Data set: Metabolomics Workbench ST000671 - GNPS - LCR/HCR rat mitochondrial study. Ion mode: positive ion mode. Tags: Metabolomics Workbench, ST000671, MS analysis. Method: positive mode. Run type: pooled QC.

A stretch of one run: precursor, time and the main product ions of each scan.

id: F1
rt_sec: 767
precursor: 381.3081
data:
  88.115: 20
  102.128: 38
  103.129: 16
  154.071: 11
  238.157: 14
  238.933: 21
  258.954: 11
  260.959: 100
  261.028: 11
  263.002: 11
  269.026: 30
  276.969: 31
  277.025: 11
  279.088: 19
  280.097: 31
  280.114: 40
  295.936: 12
  320.926: 23
  320.942: 78
  320.992: 16
  321.008: 29
  362.985: 13

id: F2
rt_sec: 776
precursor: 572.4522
data:
  102.127: 10
  413.268: 3
  414.267: 46
  572.448: 100

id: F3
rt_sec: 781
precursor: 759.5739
data:
  184.073: 14
  185.075: 2
  759.571: 100

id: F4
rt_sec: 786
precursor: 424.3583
data:
  88.112: 2
  88.121: 2
  102.125: 2
  239.148: 37
  337.224: 2
  339.154: 31
  363.990: 9
  366.114: 11
  407.331: 23
  424.359: 100

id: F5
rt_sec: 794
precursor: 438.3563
data:
  59.061: 1
  88.114: 13
  100.113: 24
  102.130: 7
  183.015: 5
  256.963: 11
  308.933: 5
  311.175: 5
  317.918: 10
  351.194: 3
  351.221: 10
  353.158: 13
  377.913: 5
  377.997: 3
  378.020: 10
  378.068: 8
  393.295: 5
  421.307: 8
  438.357: 100

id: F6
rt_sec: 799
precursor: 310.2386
data:
  84.082: 4
  88.112: 38
  181.092: 16
  265.990: 10
  293.168: 18
  293.188: 10
  293.205: 13
  310.237: 100

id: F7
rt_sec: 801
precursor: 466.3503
data:
  74.098: 23
  88.111: 17
  100.110: 18
  300.884: 16
  343.929: 8
  362.000: 17
  379.234: 79
  381.100: 26
  406.008: 68
  449.111: 100

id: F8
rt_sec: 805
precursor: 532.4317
data:
  57.072: 2
  89.060: 3
  121.065: 5
  133.085: 8
  143.016: 13
  147.081: 3
  165.089: 5
  177.113: 7
  233.188: 12
  277.215: 20
  321.242: 7
  329.212: 22
  403.234: 29
  515.357: 100
  515.410: 78

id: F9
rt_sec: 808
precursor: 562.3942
data:
  88.113: 13
  562.396: 100

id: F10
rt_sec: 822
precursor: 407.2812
data:
  214.952: 8
  286.910: 9
  286.978: 100
  346.976: 19
  346.994: 38

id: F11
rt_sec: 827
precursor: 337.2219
data:
  59.057: 2
  84.078: 2
  104.991: 15
  138.967: 3
  156.930: 12
  194.103: 3
  232.967: 19
  254.159: 4
  255.118: 8
  276.913: 8
  276.947: 25
  276.958: 25
  276.993: 8
  279.098: 33
  337.222: 100

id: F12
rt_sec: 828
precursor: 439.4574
data:
  59.063: 33
  88.115: 100
  100.115: 17
  421.228: 9
  422.281: 18

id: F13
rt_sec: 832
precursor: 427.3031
data:
  88.113: 8
  104.991: 4
  262.983: 66
  315.182: 2
  323.021: 22
  344.987: 100
  366.977: 12

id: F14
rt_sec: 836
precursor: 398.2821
data:
  88.112: 96
  105.031: 25
  260.936: 29
  269.025: 15
  269.043: 20
  269.102: 30
  337.960: 100
  338.964: 56

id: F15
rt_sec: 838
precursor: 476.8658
data:
  88.111: 23
  88.117: 68
  100.113: 48
  417.050: 25
  432.904: 100

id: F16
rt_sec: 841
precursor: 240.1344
data:
  73.030: 7
  84.086: 3
  85.042: 7
  127.085: 23
  133.085: 4
  157.098: 4
  179.979: 5
  180.977: 18
  181.129: 4
  195.122: 26
  198.091: 10
  223.120: 29
  240.135: 100

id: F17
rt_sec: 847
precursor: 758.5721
data:
  184.073: 19
  281.051: 1
  758.568: 100

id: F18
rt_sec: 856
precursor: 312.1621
data:
  57.073: 7
  88.115: 17
  89.059: 8
  89.066: 3
  102.128: 3
  121.066: 13
  121.079: 4
  128.953: 4
  183.101: 100
  197.126: 2
  211.165: 5
  221.111: 33
  222.120: 5
  234.938: 10
  239.130: 35
  251.972: 5
  267.880: 5
  270.179: 5
  295.188: 31
  295.200: 24
  295.232: 8

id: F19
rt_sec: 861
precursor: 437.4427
data:
  88.113: 67
  89.115: 2
  102.127: 5
  256.965: 52
  377.179: 15
  377.199: 12
  392.285: 10
  437.442: 100

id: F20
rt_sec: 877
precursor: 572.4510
data:
  59.068: 9
  88.112: 14
  100.117: 20
  102.126: 25
  182.164: 12
  182.170: 8
  252.982: 7
  277.968: 14
  411.354: 18
  413.257: 23
  413.277: 82
  414.262: 100
  414.281: 35
  415.908: 12
  431.182: 18
  461.019: 12
  537.193: 13
  555.408: 27

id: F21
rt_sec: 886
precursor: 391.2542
data:
  71.088: 3
  113.133: 4
  121.028: 2
  149.023: 100
  167.034: 17
  261.149: 5
  279.159: 14

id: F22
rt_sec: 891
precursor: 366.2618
data:
  88.113: 41
  100.114: 6
  201.047: 10
  203.055: 3
  263.019: 4
  279.093: 100
  286.894: 2
  305.944: 3
  314.924: 2

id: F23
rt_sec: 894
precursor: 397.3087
data:
  59.060: 4
  59.063: 9
  59.067: 4
  88.113: 28
  102.129: 14
  104.994: 6
  128.955: 3
  155.034: 14
  216.943: 12
  232.973: 21
  258.936: 27
  276.924: 21
  276.947: 70
  293.001: 10
  336.971: 100
  337.002: 15
  337.026: 21
  337.109: 10
  339.156: 15

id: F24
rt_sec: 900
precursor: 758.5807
data:
  124.996: 3
  184.073: 100

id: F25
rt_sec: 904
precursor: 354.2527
data:
  88.112: 100
  107.969: 19
  135.082: 11
  186.995: 19
  189.976: 6
  207.100: 27
  266.026: 15
  269.012: 8

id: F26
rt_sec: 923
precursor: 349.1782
data:
  98.985: 3
  98.989: 4
  104.992: 6
  185.962: 2
  187.083: 1
  226.870: 1
  244.882: 12
  245.085: 3
  254.912: 12
  260.933: 3
  266.979: 11
  272.979: 13
  285.984: 6
  286.880: 6
  286.894: 28
  288.934: 1
  296.903: 4
  296.918: 15
  313.942: 3
  314.927: 41
  331.954: 36
  349.183: 100

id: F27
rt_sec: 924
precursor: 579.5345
data:
  102.126: 1
  253.253: 1
  415.281: 3
  501.245: 3
  519.179: 4
  519.205: 1
  519.227: 1
  519.261: 5
  535.199: 1
  562.401: 2
  579.535: 100

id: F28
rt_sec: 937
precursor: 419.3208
data:
  85.100: 8
  88.113: 64
  105.033: 13
  149.024: 37
  167.966: 16
  197.078: 13
  198.955: 4
  211.029: 9
  220.967: 9
  238.871: 21
  256.995: 20
  275.158: 18
  298.935: 58
  314.973: 51
  336.187: 11
  340.935: 11
  358.942: 29
  358.952: 26
  358.969: 17
  359.003: 64
  359.042: 23
  419.320: 100

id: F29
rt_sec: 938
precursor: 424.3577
data:
  88.112: 15
  89.061: 8
  102.129: 21
  165.096: 8
  239.151: 42
  242.003: 7
  256.997: 5
  259.978: 32
  262.981: 15
  286.945: 11
  304.016: 25
  320.044: 26
  339.150: 29
  339.167: 6
  364.002: 9
  364.014: 5
  366.111: 30
  389.267: 9
  406.283: 10
  407.312: 6
  407.336: 55
  424.358: 100

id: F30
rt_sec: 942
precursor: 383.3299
data:
  77.041: 1
  81.072: 2
  88.113: 2
  102.129: 1
  121.066: 2
  180.979: 1
  198.963: 2
  256.959: 1
  262.933: 1
  271.156: 9
  301.214: 2
  322.988: 13
  323.011: 1
  323.222: 3
  339.003: 7
  383.331: 100

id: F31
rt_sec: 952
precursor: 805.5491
data:
  184.071: 1
  301.131: 2
  413.268: 31
  414.270: 37
  414.296: 3
  415.277: 24
  622.504: 3
  662.423: 4
  685.511: 10
  743.456: 10
  745.326: 4
  745.427: 10
  745.478: 3
  745.501: 3
  805.549: 100

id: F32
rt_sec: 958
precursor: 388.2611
data:
  88.113: 14
  89.061: 3
  102.127: 2
  129.056: 10
  241.176: 6
  327.950: 9
  328.085: 4
  371.231: 64
  371.318: 31
  388.258: 100

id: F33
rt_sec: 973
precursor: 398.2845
data:
  87.045: 2
  88.113: 10
  102.131: 2
  105.026: 2
  256.962: 4
  269.029: 4
  269.106: 2
  313.047: 4
  337.977: 8
  338.967: 12
  354.010: 4
  398.288: 100

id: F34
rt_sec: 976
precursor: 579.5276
data:
  413.255: 1
  579.535: 100

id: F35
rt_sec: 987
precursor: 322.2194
data:
  88.113: 9
  97.990: 5
  100.115: 8
  104.993: 16
  158.010: 4
  158.051: 6
  239.146: 26
  262.983: 100
  322.222: 69

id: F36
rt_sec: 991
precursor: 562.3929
data:
  88.113: 10
  562.401: 100

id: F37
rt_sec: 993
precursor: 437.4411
data:
  88.112: 44
  149.023: 6
  256.963: 100
  317.024: 8
  350.222: 12
  377.145: 6
  377.197: 43
  377.246: 19
  437.444: 47

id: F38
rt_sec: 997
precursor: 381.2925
data:
  88.114: 4
  135.005: 6
  172.946: 4
  238.927: 6
  260.957: 69
  298.960: 4
  320.948: 48
  321.014: 4
  362.994: 4
  381.295: 100

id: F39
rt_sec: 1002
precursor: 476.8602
data:
  88.113: 100
  441.372: 99

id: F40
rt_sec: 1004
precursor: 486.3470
data:
  88.114: 81
  89.067: 3
  102.127: 14
  105.033: 7
  107.967: 4
  203.180: 5
  337.952: 25
  338.970: 13
  403.157: 21
  413.262: 32
  413.275: 21
  425.931: 7
  425.978: 100
  442.071: 33
  451.298: 29
  469.298: 22

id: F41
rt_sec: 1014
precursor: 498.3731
data:
  88.114: 18
  372.978: 12
  413.264: 74
  498.380: 100

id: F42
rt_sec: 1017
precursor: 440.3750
data:
  88.114: 56
  100.111: 18
  102.126: 48
  180.978: 22
  256.966: 18
  259.941: 100
  278.949: 8
  339.169: 4
  380.010: 18
  380.076: 18
  380.185: 18
  440.381: 96

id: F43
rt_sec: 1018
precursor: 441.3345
data:
  59.060: 8
  59.064: 16
  88.114: 17
  142.995: 4
  158.992: 4
  170.995: 9
  182.995: 10
  243.014: 19
  260.952: 11
  261.032: 31
  262.977: 3
  271.087: 6
  273.026: 12
  276.950: 18
  321.042: 32
  321.055: 6
  380.943: 48
  380.970: 10
  380.998: 7
  381.074: 3
  422.961: 7
  441.334: 100

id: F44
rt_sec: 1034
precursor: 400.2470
data:
  88.113: 16
  89.062: 3
  121.065: 4
  133.084: 2
  165.091: 3
  256.967: 3
  271.154: 67
  277.221: 4
  339.972: 7
  383.279: 100
  400.251: 16

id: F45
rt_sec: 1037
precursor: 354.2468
data:
  87.046: 13
  88.115: 100
  107.967: 38
  180.981: 44
  183.100: 20
  189.977: 15
  207.100: 55
  208.921: 16
  250.011: 11
  251.964: 17
  252.163: 17
  255.143: 12
  266.033: 18
  268.966: 18
  268.997: 71
  271.977: 33
  293.947: 25
  294.214: 19
  294.925: 25
  312.193: 19
  319.223: 26
  319.240: 45

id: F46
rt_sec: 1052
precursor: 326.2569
data:
  73.031: 13
  87.049: 12
  88.113: 100
  98.987: 2
  107.964: 37
  131.072: 6
  175.104: 10
  181.013: 10
  196.968: 7
  223.982: 22
  241.113: 8
  264.985: 12
  265.944: 16
  265.960: 44
  266.018: 12
  267.215: 16
  309.015: 9

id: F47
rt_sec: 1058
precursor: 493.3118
data:
  102.128: 47
  103.132: 12
  493.313: 100

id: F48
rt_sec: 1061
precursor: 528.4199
data:
  102.128: 20
  528.425: 100

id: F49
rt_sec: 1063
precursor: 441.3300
data:
  88.114: 5
  158.998: 5
  170.998: 5
  182.998: 13
  201.008: 9
  243.009: 8
  259.935: 3
  260.964: 3
  261.028: 19
  266.030: 3
  276.951: 10
  298.954: 16
  320.909: 6
  321.044: 6
  321.058: 6
  337.004: 5
  353.169: 5
  380.946: 19
  380.961: 21
  380.994: 5
  381.074: 4
  441.332: 100

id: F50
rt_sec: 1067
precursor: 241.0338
data:
  180.977: 100
  181.009: 3
  224.111: 5
  241.032: 6

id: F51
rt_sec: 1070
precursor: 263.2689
data:
  82.999: 43
  86.100: 7
  101.008: 57
  101.951: 4
  104.992: 59
  105.031: 10
  132.137: 51
  143.020: 33
  143.035: 5
  143.055: 100
  164.921: 3
  203.031: 6
  203.077: 34
  203.113: 85
  244.930: 6
  245.100: 12
  263.271: 24

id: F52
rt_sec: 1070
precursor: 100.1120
data:
  53.041: 4
  55.058: 100
  83.088: 81
  100.115: 92

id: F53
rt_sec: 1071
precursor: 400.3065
data:
  88.114: 35
  89.061: 5
  165.090: 13
  177.116: 5
  271.156: 100
  277.221: 13
  339.967: 4
  383.276: 96
  383.293: 19
  400.310: 77

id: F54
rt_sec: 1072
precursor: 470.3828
data:
  88.115: 25
  470.382: 100

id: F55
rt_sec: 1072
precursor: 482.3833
data:
  100.114: 22
  482.377: 100

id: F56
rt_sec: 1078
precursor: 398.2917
data:
  216.949: 39
  234.889: 14
  256.969: 100
  257.969: 57

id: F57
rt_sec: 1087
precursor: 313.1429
data:
  65.045: 5
  73.032: 3
  88.114: 4
  91.057: 66
  149.024: 100
  184.108: 5
  192.876: 5
  205.085: 76
  212.139: 3
  228.878: 3
  239.070: 31
  252.969: 9
  294.887: 13
  313.145: 96

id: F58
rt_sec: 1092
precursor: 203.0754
data:
  83.000: 55
  98.975: 4
  101.008: 35
  143.018: 25
  143.055: 100
  203.079: 8

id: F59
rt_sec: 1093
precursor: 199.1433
data:
  98.976: 8
  138.966: 3
  158.015: 13
  180.976: 10
  199.142: 100

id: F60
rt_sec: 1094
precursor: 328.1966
data:
  89.056: 3
  98.987: 27
  100.117: 14
  133.086: 18
  177.115: 5
  252.005: 28
  283.170: 72
  311.177: 100

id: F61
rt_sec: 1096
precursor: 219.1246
data:
  54.988: 5
  98.976: 100
  158.997: 16
  159.033: 64
  177.040: 4

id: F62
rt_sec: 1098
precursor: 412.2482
data:
  55.053: 4
  100.113: 60
  227.129: 8
  412.244: 100

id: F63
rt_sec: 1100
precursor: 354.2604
data:
  57.074: 8
  88.116: 12
  207.101: 22
  225.112: 11
  267.156: 16
  354.263: 100
